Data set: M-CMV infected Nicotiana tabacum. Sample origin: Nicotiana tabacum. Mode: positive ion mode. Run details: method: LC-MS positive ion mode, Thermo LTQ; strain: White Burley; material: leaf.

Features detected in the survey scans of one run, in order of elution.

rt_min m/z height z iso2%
5.80 369.5 1.6e4 - -
5.80 950.7 1.5e4 - -
5.80 374.3 1.4e4 - -
5.80 407.5 1.2e4 - -
5.81 597.5 2.4e4 - -
5.81 914.0 2.0e4 - -
5.81 801.8 2.0e4 - -
5.81 827.2 1.5e4 - -
5.81 228.2 1.5e4 - -
5.81 516.5 1.4e4 - -
5.81 363.2 1.3e4 - -
5.81 340.6 3.7e4 - -
5.81 789.9 2.5e4 - -
5.81 975.6 2.5e4 - -
5.81 341.5 1.8e4 - -
5.81 973.1 1.4e4 - -
5.81 619.8 1.3e4 - -
5.81 598.9 1.3e4 - -
5.82 863.6 1.7e4 1 -
5.82 359.8 1.5e4 - -
5.82 749.3 1.3e4 - -
5.82 584.6 1.3e4 - -
5.82 996.4 1.3e4 - -
5.82 816.7 1.2e4 - -
5.83 796.7 2.8e4 - -
5.83 592.3 2.3e4 1 -
5.83 931.7 2.1e4 - -
5.83 977.8 2.0e4 1 -
5.83 832.5 1.8e4 - -
5.83 941.4 1.8e4 - -
5.83 900.3 1.6e4 - -
5.83 899.4 1.5e4 - -
5.83 939.9 1.3e4 - -
5.84 778.7 5.7e4 - -
5.84 937.8 2.1e4 1 -
5.84 197.2 1.4e4 - -
5.84 935.8 6.6e4 - -
5.84 702.5 4.9e4 - -
5.84 904.1 4.5e4 1 -
5.84 804.8 4.1e4 - -
5.84 904.9 3.0e4 - -
5.84 846.7 2.3e4 1 -
5.84 974.9 2.3e4 - -
5.84 764.8 2.1e4 - -
5.84 839.2 2.1e4 - -
5.84 616.2 1.8e4 - -
5.84 288.5 1.3e4 - -
5.85 95.4 6.2e4 - -
5.85 853.9 2.8e4 - -
5.85 910.8 2.7e4 - -
5.85 408.3 2.0e4 - -
5.85 637.6 1.9e4 - -
5.85 244.2 1.6e4 - -
5.85 625.8 1.5e4 - -
5.85 938.7 1.4e4 - -
5.85 929.3 1.4e4 - -
5.85 997.0 1.3e4 - -
5.85 611.5 1.3e4 - -
5.86 360.3 4.4e4 1 -
5.86 366.6 4.1e4 1 -
5.86 122.9 3.6e4 - -
5.86 105.1 2.6e4 - -
5.86 464.3 2.4e4 - -
5.86 838.9 2.3e4 1 -
5.86 364.3 2.3e4 - -
5.86 851.8 2.1e4 - -
5.86 804.2 1.9e4 - -
5.86 917.7 1.7e4 - -
5.86 101.0 1.5e4 - -
5.86 840.6 1.5e4 - -
5.86 587.8 1.5e4 - -
5.86 324.5 1.5e4 - -
5.86 856.8 1.5e4 - -
5.86 999.1 1.4e4 - -
5.86 365.5 1.4e4 - -
5.87 469.6 3.5e4 1 -
5.87 930.3 3.2e4 1 -
5.87 668.4 2.6e4 - -
5.87 388.4 1.7e4 - -
5.87 742.5 1.6e4 - -
5.87 870.5 1.3e4 - -
5.87 969.0 1.2e4 - -
5.87 805.8 2.9e4 1 -
5.87 813.9 2.9e4 - -
5.87 808.0 1.9e4 - -
5.87 714.5 1.5e4 - -
5.87 747.8 1.3e4 1 -
5.87 715.6 1.2e4 - -
5.88 936.9 3.4e4 - -
5.88 901.8 2.9e4 - -
5.88 927.8 2.0e4 - -
5.88 786.1 1.6e4 - -
5.88 949.8 1.2e4 - -
5.88 322.4 1.2e4 - -
5.89 786.8 2.7e4 - -
5.89 740.5 2.0e4 1 -
5.89 643.8 1.8e4 - -
5.89 900.7 1.7e4 - -
5.90 641.8 3.4e4 1 -
5.90 819.9 2.0e4 - -
